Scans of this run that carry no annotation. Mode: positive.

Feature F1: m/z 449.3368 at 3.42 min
<peaks>
m/z:59.0632; int:605
m/z:207.0266; int:39
m/z:216.9400; int:36
m/z:328.9526; int:30
m/z:343.0067; int:30
m/z:348.2154; int:36
m/z:366.2480; int:27
m/z:367.2697; int:46
m/z:431.0877; int:65
m/z:449.3406; int:1000
</peaks>

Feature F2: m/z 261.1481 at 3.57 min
<peaks>
m/z:98.9763; int:1000
m/z:99.9810; int:135
m/z:140.0022; int:263
m/z:141.0049; int:243
m/z:158.9973; int:216
m/z:159.0320; int:285
m/z:160.0025; int:212
m/z:160.0366; int:233
m/z:201.0668; int:210
m/z:226.1849; int:121
</peaks>

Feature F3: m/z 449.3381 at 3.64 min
<peaks>
m/z:59.0635; int:667
m/z:343.0117; int:33
m/z:389.0892; int:43
m/z:431.0896; int:96
m/z:449.3375; int:1000
</peaks>

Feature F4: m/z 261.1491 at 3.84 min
<peaks>
m/z:98.9757; int:1000
m/z:99.9795; int:249
m/z:140.0031; int:277
m/z:141.0037; int:194
m/z:141.0436; int:93
m/z:158.9979; int:153
m/z:159.0347; int:272
m/z:159.9993; int:108
m/z:160.0365; int:226
m/z:201.0593; int:72
</peaks>

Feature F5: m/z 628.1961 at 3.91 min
<peaks>
m/z:223.0631; int:254
m/z:266.9988; int:208
m/z:281.0505; int:205
m/z:341.0180; int:182
m/z:355.0701; int:918
m/z:371.1016; int:1000
m/z:429.0887; int:158
m/z:445.1196; int:281
m/z:593.1577; int:81
m/z:628.1948; int:691
</peaks>

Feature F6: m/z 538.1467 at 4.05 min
<peaks>
m/z:207.0323; int:343
m/z:223.0634; int:675
m/z:281.0513; int:1000
m/z:283.0520; int:59
m/z:297.0826; int:180
m/z:299.0614; int:117
m/z:415.0352; int:53
m/z:503.1129; int:66
m/z:521.1195; int:358
m/z:538.1533; int:464
</peaks>

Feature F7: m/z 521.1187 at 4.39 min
<peaks>
m/z:207.0312; int:436
m/z:223.0623; int:701
m/z:265.0174; int:51
m/z:281.0522; int:1000
m/z:297.0827; int:113
m/z:299.0652; int:108
m/z:415.0414; int:54
m/z:503.0996; int:45
m/z:503.1235; int:40
m/z:521.1159; int:363
</peaks>

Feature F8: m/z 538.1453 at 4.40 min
<peaks>
m/z:191.0016; int:27
m/z:207.0320; int:415
m/z:223.0629; int:1000
m/z:281.0500; int:875
m/z:297.0818; int:98
m/z:299.0624; int:132
m/z:415.0363; int:26
m/z:503.1067; int:81
m/z:521.1180; int:365
m/z:538.1463; int:358
</peaks>

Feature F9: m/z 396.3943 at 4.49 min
<peaks>
m/z:59.0632; int:1000
m/z:101.0597; int:43
m/z:135.1171; int:35
m/z:303.3012; int:32
m/z:303.3148; int:32
m/z:321.3109; int:47
m/z:336.0029; int:34
m/z:338.3402; int:708
m/z:379.2747; int:44
m/z:396.3955; int:683
</peaks>

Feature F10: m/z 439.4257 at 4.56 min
<peaks>
m/z:101.1189; int:95
m/z:102.0937; int:724
m/z:102.1289; int:399
m/z:316.9011; int:112
m/z:338.3419; int:577
m/z:338.3579; int:125
m/z:374.2744; int:182
m/z:376.2911; int:1000
m/z:397.2330; int:156
m/z:422.3527; int:97
</peaks>

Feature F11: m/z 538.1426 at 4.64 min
<peaks>
m/z:207.0318; int:305
m/z:223.0630; int:593
m/z:281.0508; int:1000
m/z:297.0812; int:134
m/z:299.0594; int:109
m/z:400.9845; int:110
m/z:415.0372; int:88
m/z:503.1079; int:250
m/z:521.1178; int:859
m/z:538.1467; int:528
</peaks>

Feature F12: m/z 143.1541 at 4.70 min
<peaks>
m/z:57.0481; int:14
m/z:59.0635; int:100
m/z:60.0480; int:40
m/z:82.9993; int:10
m/z:84.0821; int:53
m/z:101.0350; int:16
m/z:101.1085; int:123
m/z:101.9517; int:7
m/z:102.0924; int:85
m/z:143.1548; int:1000
</peaks>

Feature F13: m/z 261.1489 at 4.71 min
<peaks>
m/z:98.9747; int:1000
m/z:99.9806; int:408
m/z:140.0007; int:196
m/z:141.0098; int:275
m/z:158.9973; int:223
m/z:159.0284; int:149
m/z:159.9982; int:474
m/z:201.0357; int:344
m/z:201.0717; int:250
m/z:201.1043; int:188
</peaks>

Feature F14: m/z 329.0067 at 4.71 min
<peaks>
m/z:98.9847; int:980
m/z:174.9943; int:376
m/z:176.9853; int:142
m/z:229.2112; int:31
m/z:250.9920; int:54
m/z:251.0078; int:64
m/z:251.0288; int:64
m/z:252.9938; int:444
m/z:270.1484; int:100
m/z:329.0062; int:1000
</peaks>

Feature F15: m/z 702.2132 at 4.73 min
<peaks>
m/z:223.0631; int:130
m/z:266.9998; int:142
m/z:281.0503; int:198
m/z:341.0176; int:271
m/z:355.0699; int:630
m/z:371.1020; int:567
m/z:429.0883; int:433
m/z:445.1199; int:443
m/z:667.1741; int:107
m/z:702.2135; int:1000
</peaks>

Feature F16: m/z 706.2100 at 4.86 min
<peaks>
m/z:357.0673; int:200
m/z:359.0655; int:106
m/z:373.1003; int:165
m/z:375.0982; int:107
m/z:431.0876; int:138
m/z:433.0879; int:87
m/z:447.1182; int:113
m/z:449.1156; int:103
m/z:671.1772; int:93
m/z:706.2108; int:1000
</peaks>

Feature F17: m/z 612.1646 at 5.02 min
<peaks>
m/z:223.0602; int:200
m/z:266.9970; int:198
m/z:281.0487; int:866
m/z:297.0818; int:236
m/z:299.0620; int:143
m/z:355.0652; int:1000
m/z:357.0653; int:100
m/z:371.0980; int:378
m/z:487.0594; int:103
m/z:595.1425; int:319
</peaks>

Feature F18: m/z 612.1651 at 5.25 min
<peaks>
m/z:207.0322; int:136
m/z:223.0633; int:215
m/z:266.9975; int:70
m/z:281.0507; int:1000
m/z:297.0822; int:553
m/z:299.0604; int:73
m/z:355.0698; int:711
m/z:373.0804; int:62
m/z:595.1354; int:245
m/z:612.1659; int:801
</peaks>

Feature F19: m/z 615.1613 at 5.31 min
<peaks>
m/z:281.0510; int:321
m/z:282.0505; int:391
m/z:283.0485; int:444
m/z:284.0496; int:280
m/z:299.0807; int:254
m/z:356.0706; int:249
m/z:357.0677; int:302
m/z:358.0681; int:336
m/z:598.1332; int:365
m/z:615.1616; int:1000
</peaks>

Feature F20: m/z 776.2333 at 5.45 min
<peaks>
m/z:266.9991; int:59
m/z:281.0510; int:141
m/z:341.0177; int:126
m/z:355.0704; int:317
m/z:371.1027; int:337
m/z:429.0888; int:170
m/z:445.1205; int:179
m/z:503.1092; int:128
m/z:741.1971; int:142
m/z:776.2305; int:1000
</peaks>

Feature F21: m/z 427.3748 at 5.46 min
<peaks>
m/z:101.0623; int:54
m/z:121.1003; int:78
m/z:139.1115; int:204
m/z:167.1065; int:52
m/z:185.1184; int:1000
m/z:203.1311; int:184
m/z:297.2344; int:84
m/z:315.2534; int:197
m/z:326.2298; int:48
m/z:410.2919; int:135
</peaks>

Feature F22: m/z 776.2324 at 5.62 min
<peaks>
m/z:223.0629; int:53
m/z:281.0507; int:144
m/z:341.0184; int:133
m/z:355.0707; int:331
m/z:371.1018; int:350
m/z:429.0890; int:173
m/z:445.1191; int:195
m/z:503.1078; int:130
m/z:741.1955; int:151
m/z:776.2330; int:1000
</peaks>

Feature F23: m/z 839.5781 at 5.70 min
<peaks>
m/z:449.3600; int:28
m/z:579.5328; int:1000
m/z:822.5488; int:115
m/z:839.5738; int:176
</peaks>

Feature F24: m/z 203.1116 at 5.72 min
<peaks>
m/z:60.0468; int:372
m/z:82.9977; int:1000
m/z:101.0084; int:600
m/z:101.9506; int:209
m/z:102.0891; int:971
m/z:102.1296; int:368
m/z:119.0177; int:163
m/z:143.0163; int:183
m/z:143.0571; int:817
m/z:203.1116; int:508
</peaks>

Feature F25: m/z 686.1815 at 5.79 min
<peaks>
m/z:223.0647; int:60
m/z:266.9996; int:132
m/z:281.0511; int:161
m/z:297.0831; int:63
m/z:341.0179; int:91
m/z:355.0704; int:775
m/z:371.1011; int:578
m/z:429.0891; int:137
m/z:445.1192; int:57
m/z:686.1837; int:1000
</peaks>

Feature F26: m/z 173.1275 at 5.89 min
<peaks>
m/z:69.9629; int:181
m/z:71.9411; int:179
m/z:86.0581; int:104
m/z:89.0363; int:361
m/z:112.9258; int:149
m/z:113.9503; int:995
m/z:131.0813; int:634
m/z:154.9781; int:1000
m/z:155.1006; int:84
m/z:173.1293; int:562
</peaks>

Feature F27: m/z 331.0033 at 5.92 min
<peaks>
m/z:91.0546; int:354
m/z:92.0589; int:249
m/z:98.9856; int:1000
m/z:149.0252; int:444
m/z:150.0263; int:428
m/z:174.9923; int:307
m/z:176.9859; int:357
m/z:252.9997; int:395
m/z:314.1476; int:913
m/z:331.0034; int:833
</peaks>

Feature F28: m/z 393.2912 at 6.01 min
<peaks>
m/z:71.0868; int:49
m/z:149.0231; int:1000
m/z:150.0257; int:930
m/z:151.0277; int:606
m/z:167.0325; int:97
m/z:168.0366; int:111
m/z:169.0375; int:81
m/z:280.1623; int:82
m/z:281.1635; int:105
m/z:393.2922; int:912
</peaks>

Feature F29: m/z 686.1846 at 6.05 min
<peaks>
m/z:207.0317; int:42
m/z:223.0630; int:95
m/z:266.9991; int:149
m/z:281.0513; int:209
m/z:297.0831; int:73
m/z:341.0190; int:41
m/z:355.0703; int:907
m/z:371.1008; int:762
m/z:429.0890; int:89
m/z:686.1785; int:1000
</peaks>

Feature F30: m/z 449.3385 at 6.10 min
<peaks>
m/z:59.0626; int:1000
m/z:151.0231; int:20
m/z:343.0308; int:23
m/z:350.3129; int:23
m/z:350.3571; int:23
m/z:366.1815; int:32
m/z:366.2700; int:24
m/z:368.3360; int:24
m/z:387.3250; int:33
m/z:395.2939; int:41
</peaks>

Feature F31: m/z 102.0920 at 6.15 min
<peaks>
m/z:58.0685; int:26
m/z:60.0477; int:1000
m/z:60.0843; int:123
m/z:102.0931; int:530
</peaks>

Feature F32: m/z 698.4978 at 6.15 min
<peaks>
m/z:119.0873; int:123
m/z:413.3274; int:38
m/z:547.3951; int:24
m/z:681.4769; int:1000
m/z:698.4980; int:422
</peaks>

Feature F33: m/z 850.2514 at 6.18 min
<peaks>
m/z:266.9987; int:55
m/z:281.0506; int:115
m/z:341.0176; int:126
m/z:355.0702; int:443
m/z:371.1011; int:331
m/z:429.0887; int:182
m/z:445.1209; int:215
m/z:503.1049; int:71
m/z:815.2158; int:185
m/z:850.2517; int:1000
</peaks>

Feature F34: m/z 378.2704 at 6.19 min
<peaks>
m/z:86.0998; int:56
m/z:118.9185; int:28
m/z:162.9459; int:298
m/z:222.0225; int:128
m/z:257.9787; int:106
m/z:264.2734; int:230
m/z:279.0977; int:29
m/z:361.2358; int:33
m/z:369.2677; int:536
m/z:378.2744; int:1000
</peaks>

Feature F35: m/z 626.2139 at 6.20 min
<peaks>
m/z:207.0265; int:191
m/z:223.0572; int:232
m/z:266.9955; int:253
m/z:267.0048; int:248
m/z:281.0498; int:371
m/z:355.0682; int:969
m/z:371.1036; int:1000
m/z:429.0674; int:229
m/z:445.1100; int:281
m/z:445.1270; int:94
</peaks>

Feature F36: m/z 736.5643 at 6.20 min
<peaks>
m/z:264.2657; int:22
m/z:294.2832; int:14
m/z:516.5146; int:74
m/z:534.5309; int:65
m/z:696.4511; int:19
m/z:707.0231; int:37
m/z:707.0595; int:18
m/z:707.5323; int:25
m/z:734.2258; int:10
m/z:736.5633; int:1000
</peaks>

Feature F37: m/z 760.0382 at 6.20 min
<peaks>
m/z:579.5355; int:594
m/z:580.5176; int:59
m/z:580.5479; int:56
m/z:670.4496; int:25
m/z:715.4561; int:33
m/z:716.5270; int:49
m/z:717.0328; int:49
m/z:717.5999; int:33
m/z:757.6391; int:27
m/z:760.0425; int:1000
</peaks>

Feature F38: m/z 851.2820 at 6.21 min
<peaks>
m/z:281.0500; int:303
m/z:355.0704; int:1000
m/z:356.0703; int:792
m/z:371.1019; int:679
m/z:372.1003; int:554
m/z:429.0897; int:318
m/z:430.0924; int:364
m/z:445.1175; int:287
m/z:446.1196; int:406
m/z:816.2155; int:709
</peaks>

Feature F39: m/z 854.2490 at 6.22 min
<peaks>
m/z:355.0687; int:54
m/z:356.0706; int:54
m/z:357.0669; int:114
m/z:358.0664; int:42
m/z:359.0662; int:40
m/z:372.1062; int:43
m/z:373.1007; int:73
m/z:447.1212; int:54
m/z:819.2115; int:129
m/z:854.2467; int:1000
</peaks>

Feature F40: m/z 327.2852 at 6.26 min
<peaks>
m/z:57.0726; int:97
m/z:71.0873; int:71
m/z:98.9845; int:1000
m/z:152.0635; int:100
m/z:174.9918; int:633
m/z:215.0271; int:174
m/z:233.0392; int:86
m/z:251.0004; int:531
m/z:251.0459; int:89
m/z:271.2625; int:73
</peaks>

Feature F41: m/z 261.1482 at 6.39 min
<peaks>
m/z:98.9750; int:1000
m/z:99.9768; int:403
m/z:113.0488; int:101
m/z:140.0023; int:467
m/z:141.0071; int:183
m/z:159.0294; int:209
m/z:159.9997; int:120
m/z:160.0318; int:75
m/z:160.0538; int:116
m/z:200.9642; int:269
</peaks>

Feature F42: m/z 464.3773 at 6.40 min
<peaks>
m/z:74.1000; int:1000
m/z:88.1177; int:173
m/z:341.0038; int:212
m/z:341.0267; int:509
m/z:343.0137; int:936
m/z:431.0625; int:525
m/z:431.0916; int:668
m/z:447.0944; int:291
m/z:447.1093; int:243
m/z:447.1317; int:972
</peaks>

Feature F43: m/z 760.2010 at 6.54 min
<peaks>
m/z:281.0505; int:79
m/z:341.0200; int:86
m/z:355.0708; int:233
m/z:371.1020; int:309
m/z:429.0926; int:100
m/z:445.1220; int:111
m/z:579.5168; int:39
m/z:579.5389; int:51
m/z:580.5375; int:73
m/z:760.2073; int:1000
</peaks>

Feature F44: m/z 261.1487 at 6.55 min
<peaks>
m/z:98.9759; int:1000
m/z:99.9789; int:187
m/z:140.0021; int:230
m/z:141.0021; int:189
m/z:141.0421; int:86
m/z:158.9954; int:102
m/z:159.0331; int:169
m/z:160.0363; int:197
m/z:201.0600; int:135
m/z:201.0953; int:115
</peaks>

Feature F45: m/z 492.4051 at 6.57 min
<peaks>
m/z:102.1281; int:1000
m/z:149.0212; int:45
m/z:222.1076; int:34
m/z:251.0443; int:71
m/z:307.1103; int:89
m/z:363.1718; int:208
m/z:391.2866; int:60
m/z:419.2315; int:174
m/z:475.2961; int:330
m/z:492.4033; int:709
</peaks>

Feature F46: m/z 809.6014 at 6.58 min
<peaks>
m/z:451.2140; int:21
m/z:452.2225; int:24
m/z:579.5344; int:1000
m/z:721.4595; int:26
m/z:722.4776; int:455
m/z:792.5723; int:169
m/z:809.6015; int:114
</peaks>

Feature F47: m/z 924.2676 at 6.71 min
<peaks>
m/z:266.9993; int:34
m/z:281.0515; int:71
m/z:341.0185; int:93
m/z:355.0707; int:269
m/z:371.1016; int:243
m/z:429.0892; int:214
m/z:445.1205; int:150
m/z:503.1097; int:36
m/z:889.2307; int:147
m/z:924.2715; int:1000
</peaks>

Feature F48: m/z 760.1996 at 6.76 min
<peaks>
m/z:223.0633; int:58
m/z:266.9985; int:79
m/z:281.0512; int:97
m/z:297.0810; int:30
m/z:341.0198; int:78
m/z:355.0695; int:480
m/z:371.1019; int:537
m/z:429.0894; int:155
m/z:445.1207; int:119
m/z:760.2017; int:1000
</peaks>

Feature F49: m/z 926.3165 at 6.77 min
<peaks>
m/z:355.0704; int:788
m/z:357.0702; int:498
m/z:371.1021; int:762
m/z:372.1022; int:419
m/z:373.0991; int:482
m/z:429.0892; int:575
m/z:431.0868; int:580
m/z:445.1190; int:413
m/z:447.1205; int:384
m/z:891.2340; int:1000
</peaks>

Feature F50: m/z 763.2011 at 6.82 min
<peaks>
m/z:281.0488; int:48
m/z:355.0695; int:97
m/z:356.0724; int:106
m/z:357.0676; int:120
m/z:358.0667; int:91
m/z:371.1028; int:99
m/z:372.1020; int:130
m/z:373.0987; int:118
m/z:374.0990; int:94
m/z:763.1993; int:1000
</peaks>

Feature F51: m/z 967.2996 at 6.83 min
<peaks>
m/z:59.0645; int:26
m/z:722.0350; int:157
m/z:737.4523; int:212
m/z:882.4672; int:174
m/z:895.6104; int:175
m/z:907.3322; int:59
m/z:907.3712; int:191
m/z:907.4092; int:1000
m/z:907.4832; int:471
m/z:931.3750; int:60
</peaks>

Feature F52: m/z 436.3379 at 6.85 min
<peaks>
m/z:149.0215; int:648
m/z:167.0370; int:157
m/z:252.1308; int:72
m/z:261.1468; int:98
m/z:271.9781; int:250
m/z:275.1663; int:101
m/z:279.1681; int:127
m/z:353.1700; int:86
m/z:391.2846; int:1000
m/z:419.3171; int:673
</peaks>

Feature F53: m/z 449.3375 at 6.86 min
<peaks>
m/z:59.0629; int:1000
m/z:59.0858; int:25
m/z:241.0525; int:34
m/z:348.1823; int:24
m/z:350.3462; int:71
m/z:366.1908; int:44
m/z:389.2436; int:26
m/z:389.3383; int:26
m/z:421.2281; int:54
m/z:431.2582; int:27
</peaks>

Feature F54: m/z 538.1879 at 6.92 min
<peaks>
m/z:147.0657; int:179
m/z:281.0509; int:768
m/z:282.0524; int:365
m/z:283.0497; int:1000
m/z:326.9680; int:93
m/z:328.9645; int:207
m/z:343.0154; int:164
m/z:417.0356; int:426
m/z:505.1063; int:759
m/z:521.1379; int:589
</peaks>

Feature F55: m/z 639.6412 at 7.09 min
<peaks>
m/z:88.1135; int:344
m/z:264.2686; int:67
m/z:516.5151; int:15
m/z:534.5242; int:176
m/z:552.5372; int:73
m/z:639.6365; int:1000
</peaks>

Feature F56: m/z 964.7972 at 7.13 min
<peaks>
m/z:413.2658; int:173
m/z:574.5147; int:1000
m/z:964.7903; int:467
</peaks>

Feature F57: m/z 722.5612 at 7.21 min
<peaks>
m/z:579.5344; int:100
m/z:580.5373; int:133
m/z:581.5415; int:1000
m/z:722.5577; int:747
</peaks>

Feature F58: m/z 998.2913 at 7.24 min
<peaks>
m/z:281.0509; int:63
m/z:341.0172; int:70
m/z:355.0697; int:195
m/z:371.1009; int:214
m/z:429.0878; int:168
m/z:445.1182; int:148
m/z:503.1064; int:86
m/z:519.1385; int:29
m/z:963.2492; int:140
m/z:998.2863; int:1000
</peaks>

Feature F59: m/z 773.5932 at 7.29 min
<peaks>
m/z:184.0729; int:172
m/z:492.3329; int:33
m/z:492.3609; int:30
m/z:579.5322; int:51
m/z:601.5186; int:85
m/z:725.5034; int:117
m/z:730.4262; int:28
m/z:762.5988; int:1000
m/z:763.5995; int:139
m/z:773.6047; int:93
</peaks>

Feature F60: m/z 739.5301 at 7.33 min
<peaks>
m/z:543.1653; int:78
m/z:556.4932; int:30
m/z:579.5323; int:285
m/z:580.5438; int:40
m/z:586.2308; int:93
m/z:599.2031; int:45
m/z:629.2540; int:51
m/z:680.4760; int:63
m/z:680.5271; int:88
m/z:739.5367; int:1000
</peaks>

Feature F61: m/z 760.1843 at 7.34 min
<peaks>
m/z:492.3472; int:243
m/z:579.5331; int:1000
m/z:579.5697; int:178
m/z:603.9175; int:109
m/z:625.4438; int:103
m/z:628.2501; int:159
m/z:671.3203; int:156
m/z:715.4501; int:257
m/z:739.0270; int:289
m/z:758.4902; int:109
</peaks>

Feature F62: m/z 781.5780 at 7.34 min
<peaks>
m/z:492.2714; int:20
m/z:492.3408; int:266
m/z:492.3851; int:17
m/z:493.3364; int:20
m/z:579.5313; int:81
m/z:646.4410; int:60
m/z:646.4811; int:22
m/z:654.2879; int:34
m/z:779.0616; int:19
m/z:781.5739; int:1000
</peaks>

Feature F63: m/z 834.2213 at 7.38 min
<peaks>
m/z:223.0630; int:31
m/z:266.9987; int:39
m/z:281.0509; int:74
m/z:297.0841; int:25
m/z:341.0166; int:62
m/z:355.0704; int:291
m/z:371.1010; int:304
m/z:429.0878; int:95
m/z:445.1207; int:124
m/z:834.2195; int:1000
</peaks>

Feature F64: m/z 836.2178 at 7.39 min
<peaks>
m/z:281.0505; int:33
m/z:355.0701; int:108
m/z:356.0706; int:55
m/z:357.0686; int:82
m/z:371.1007; int:111
m/z:372.0980; int:60
m/z:373.0996; int:89
m/z:431.0871; int:36
m/z:447.1174; int:47
m/z:836.2186; int:1000
</peaks>

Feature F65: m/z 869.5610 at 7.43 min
<peaks>
m/z:579.5364; int:20
m/z:601.5182; int:46
m/z:725.5088; int:104
m/z:784.5829; int:618
m/z:869.5598; int:1000
</peaks>

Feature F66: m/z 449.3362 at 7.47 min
<peaks>
m/z:59.0632; int:422
m/z:350.3470; int:14
m/z:366.1978; int:16
m/z:449.3425; int:1000
</peaks>

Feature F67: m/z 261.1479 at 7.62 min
<peaks>
m/z:98.9760; int:1000
m/z:99.9782; int:348
m/z:140.0027; int:291
m/z:140.9988; int:136
m/z:158.9941; int:190
m/z:159.0328; int:291
m/z:159.9998; int:198
m/z:160.0331; int:395
m/z:201.0638; int:270
m/z:244.1479; int:149
</peaks>

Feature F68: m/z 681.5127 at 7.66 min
<peaks>
m/z:440.2120; int:24
m/z:495.2667; int:53
m/z:496.2692; int:114
m/z:551.3297; int:44
m/z:552.3325; int:179
m/z:607.3920; int:34
m/z:608.3952; int:267
m/z:664.4588; int:1000
</peaks>

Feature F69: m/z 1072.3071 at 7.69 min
<peaks>
m/z:281.0503; int:38
m/z:341.0182; int:40
m/z:355.0703; int:150
m/z:371.1011; int:134
m/z:429.0893; int:96
m/z:445.1196; int:93
m/z:503.1069; int:44
m/z:519.1387; int:19
m/z:1037.2749; int:106
m/z:1072.3073; int:1000
</peaks>

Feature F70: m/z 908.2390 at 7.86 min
<peaks>
m/z:266.9983; int:26
m/z:281.0508; int:55
m/z:297.0812; int:20
m/z:341.0165; int:64
m/z:355.0695; int:192
m/z:371.1007; int:215
m/z:429.0888; int:101
m/z:445.1194; int:142
m/z:519.1389; int:26
m/z:908.2371; int:1000
</peaks>

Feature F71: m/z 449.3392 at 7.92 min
<peaks>
m/z:59.0633; int:368
m/z:307.1224; int:13
m/z:350.3416; int:15
m/z:366.1876; int:8
m/z:366.2177; int:22
m/z:449.3435; int:1000
</peaks>

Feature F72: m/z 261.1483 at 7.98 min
<peaks>
m/z:98.9755; int:1000
m/z:99.9791; int:338
m/z:140.0022; int:278
m/z:141.0005; int:217
m/z:158.9959; int:149
m/z:159.0327; int:209
m/z:159.9992; int:145
m/z:160.0368; int:267
m/z:201.0628; int:193
m/z:261.1510; int:146
</peaks>

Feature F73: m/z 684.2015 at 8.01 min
<peaks>
m/z:147.0642; int:14
m/z:207.0311; int:23
m/z:221.0837; int:48
m/z:266.9970; int:21
m/z:281.0488; int:32
m/z:341.0190; int:165
m/z:355.0702; int:102
m/z:400.9822; int:19
m/z:429.0884; int:240
m/z:684.2018; int:1000
</peaks>

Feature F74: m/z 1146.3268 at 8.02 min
<peaks>
m/z:281.0507; int:37
m/z:341.0178; int:42
m/z:355.0701; int:140
m/z:371.1016; int:132
m/z:429.0885; int:124
m/z:445.1194; int:101
m/z:503.1065; int:45
m/z:519.1384; int:20
m/z:1111.2904; int:142
m/z:1146.3262; int:1000
</peaks>

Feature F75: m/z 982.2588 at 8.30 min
<peaks>
m/z:266.9995; int:18
m/z:281.0515; int:42
m/z:341.0180; int:48
m/z:355.0690; int:154
m/z:371.1013; int:167
m/z:429.0893; int:78
m/z:445.1210; int:111
m/z:503.1087; int:17
m/z:519.1392; int:24
m/z:982.2579; int:1000
</peaks>

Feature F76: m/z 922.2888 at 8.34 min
<peaks>
m/z:266.9947; int:42
m/z:281.0484; int:46
m/z:341.0219; int:63
m/z:355.0712; int:242
m/z:371.1001; int:137
m/z:371.1157; int:48
m/z:429.0945; int:125
m/z:445.1203; int:184
m/z:519.1337; int:64
m/z:922.2915; int:1000
</peaks>

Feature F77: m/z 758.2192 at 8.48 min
<peaks>
m/z:147.0643; int:14
m/z:221.0840; int:27
m/z:281.0510; int:137
m/z:326.9648; int:11
m/z:341.0174; int:67
m/z:355.0706; int:44
m/z:415.0376; int:43
m/z:429.0889; int:75
m/z:503.1090; int:108
m/z:758.2218; int:1000
</peaks>

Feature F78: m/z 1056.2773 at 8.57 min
<peaks>
m/z:266.9988; int:15
m/z:281.0512; int:33
m/z:341.0178; int:45
m/z:355.0680; int:149
m/z:371.1000; int:186
m/z:429.0892; int:83
m/z:445.1204; int:114
m/z:503.1074; int:17
m/z:519.1403; int:24
m/z:1056.2773; int:1000
</peaks>

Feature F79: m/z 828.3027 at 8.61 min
<peaks>
m/z:88.1133; int:221
m/z:243.0795; int:29
m/z:351.1370; int:26
m/z:579.5447; int:21
m/z:589.4046; int:19
m/z:743.4728; int:27
m/z:768.5119; int:28
m/z:811.6501; int:22
m/z:811.6823; int:16
m/z:828.2951; int:1000
</peaks>

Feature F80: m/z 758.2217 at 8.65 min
<peaks>
m/z:147.0650; int:16
m/z:221.0831; int:29
m/z:281.0508; int:157
m/z:326.9661; int:14
m/z:341.0178; int:73
m/z:355.0698; int:50
m/z:415.0369; int:48
m/z:429.0885; int:80
m/z:503.1072; int:119
m/z:758.2221; int:1000
</peaks>

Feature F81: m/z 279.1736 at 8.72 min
<peaks>
m/z:98.9763; int:945
m/z:121.0288; int:40
m/z:149.0235; int:1000
m/z:158.9969; int:400
m/z:159.0334; int:610
m/z:173.0512; int:39
m/z:201.0464; int:420
m/z:205.0866; int:91
m/z:219.0551; int:159
m/z:219.0906; int:159
</peaks>

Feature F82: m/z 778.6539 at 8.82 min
<peaks>
m/z:221.0477; int:184
m/z:237.0439; int:44
m/z:461.2932; int:66
m/z:473.3295; int:277
m/z:489.3192; int:45
m/z:713.5765; int:47
m/z:725.6109; int:102
m/z:743.6224; int:1000
m/z:761.6356; int:128
m/z:778.6570; int:752
</peaks>

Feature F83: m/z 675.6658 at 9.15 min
<peaks>
m/z:360.3525; int:207
m/z:640.6282; int:1000
m/z:658.6396; int:26
m/z:675.6660; int:119
</peaks>

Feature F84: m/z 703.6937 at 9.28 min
<peaks>
m/z:343.2543; int:1000
</peaks>

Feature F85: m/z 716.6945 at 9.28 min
<peaks>
m/z:59.0641; int:241
m/z:59.0886; int:12
m/z:60.0774; int:9
m/z:356.9658; int:29
m/z:385.0048; int:22
m/z:609.2674; int:57
m/z:716.6953; int:1000
</peaks>

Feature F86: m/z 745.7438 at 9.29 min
<peaks>
m/z:88.0794; int:107
m/z:88.1130; int:1000
m/z:745.7518; int:855
</peaks>

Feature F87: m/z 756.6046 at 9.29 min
<peaks>
m/z:337.2426; int:171
m/z:337.2738; int:12
m/z:355.2625; int:5
m/z:397.2910; int:26
m/z:397.3134; int:6
m/z:636.5405; int:20
m/z:696.5474; int:29
m/z:696.5939; int:252
m/z:756.6041; int:1000
</peaks>

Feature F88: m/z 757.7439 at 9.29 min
<peaks>
m/z:83.0854; int:17
m/z:100.1138; int:235
m/z:281.0514; int:35
m/z:337.2457; int:158
m/z:338.2491; int:65
m/z:371.0384; int:14
m/z:398.2949; int:21
m/z:429.0915; int:66
m/z:697.5923; int:556
m/z:757.7482; int:1000
</peaks>

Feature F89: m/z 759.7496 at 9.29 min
<peaks>
m/z:84.0898; int:94
m/z:100.1146; int:272
m/z:101.1159; int:137
m/z:102.0908; int:366
m/z:102.1299; int:354
m/z:337.2390; int:1000
m/z:505.1032; int:153
m/z:696.5647; int:539
m/z:696.6042; int:269
m/z:699.4460; int:90
</peaks>

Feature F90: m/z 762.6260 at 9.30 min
<peaks>
m/z:184.0719; int:217
m/z:680.6190; int:1000
m/z:702.5997; int:43
</peaks>

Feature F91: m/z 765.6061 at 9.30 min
<peaks>
m/z:107.9672; int:22
m/z:579.5322; int:32
m/z:580.5361; int:289
m/z:680.6198; int:1000
m/z:683.6318; int:24
m/z:703.6046; int:26
</peaks>

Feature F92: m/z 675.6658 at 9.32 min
<peaks>
m/z:360.3529; int:157
m/z:640.6295; int:1000
m/z:658.6404; int:23
m/z:675.6664; int:123
</peaks>

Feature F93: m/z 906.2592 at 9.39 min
<peaks>
m/z:221.0837; int:46
m/z:281.0514; int:51
m/z:295.1034; int:16
m/z:341.0182; int:63
m/z:355.0706; int:150
m/z:415.0374; int:15
m/z:429.0898; int:219
m/z:503.1079; int:21
m/z:889.2349; int:18
m/z:906.2604; int:1000
</peaks>

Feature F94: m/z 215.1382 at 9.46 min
<peaks>
m/z:69.9625; int:101
m/z:71.9416; int:60
m/z:89.0357; int:67
m/z:113.9509; int:1000
m/z:131.0814; int:144
m/z:131.9616; int:140
m/z:154.9775; int:762
m/z:173.1284; int:312
m/z:174.0072; int:107
m/z:198.1309; int:50
</peaks>

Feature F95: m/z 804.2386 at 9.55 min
<peaks>
m/z:281.0510; int:516
m/z:297.0826; int:251
m/z:341.0186; int:318
m/z:355.0711; int:1000
m/z:371.1017; int:872
m/z:413.2666; int:536
m/z:414.2710; int:523
m/z:429.0889; int:455
m/z:445.1208; int:429
m/z:804.2333; int:792
</peaks>

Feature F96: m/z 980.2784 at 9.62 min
<peaks>
m/z:221.0833; int:33
m/z:281.0504; int:81
m/z:341.0170; int:40
m/z:355.0692; int:80
m/z:415.0357; int:21
m/z:429.0879; int:127
m/z:503.1060; int:102
m/z:963.2491; int:20
m/z:963.7247; int:48
m/z:980.2755; int:1000
</peaks>

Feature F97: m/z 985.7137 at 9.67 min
<peaks>
m/z:431.0893; int:5
m/z:677.4733; int:19
m/z:985.7108; int:1000
</peaks>

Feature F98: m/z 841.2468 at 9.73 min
<peaks>
m/z:223.0627; int:160
m/z:266.9989; int:156
m/z:281.0522; int:424
m/z:297.0825; int:186
m/z:341.0194; int:310
m/z:355.0703; int:1000
m/z:371.1025; int:903
m/z:429.0888; int:440
m/z:445.1205; int:403
m/z:841.2451; int:845
</peaks>

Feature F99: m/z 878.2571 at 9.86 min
<peaks>
m/z:266.9983; int:158
m/z:281.0515; int:356
m/z:297.0819; int:125
m/z:341.0175; int:311
m/z:355.0699; int:901
m/z:371.1019; int:852
m/z:429.0892; int:435
m/z:445.1192; int:393
m/z:503.1051; int:120
m/z:878.2548; int:1000
</peaks>

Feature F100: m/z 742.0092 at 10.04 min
<peaks>
m/z:576.8509; int:10
m/z:577.8538; int:236
m/z:659.9323; int:104
m/z:739.6403; int:5
m/z:742.0098; int:1000
</peaks>

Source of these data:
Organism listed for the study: Homo sapiens
Study: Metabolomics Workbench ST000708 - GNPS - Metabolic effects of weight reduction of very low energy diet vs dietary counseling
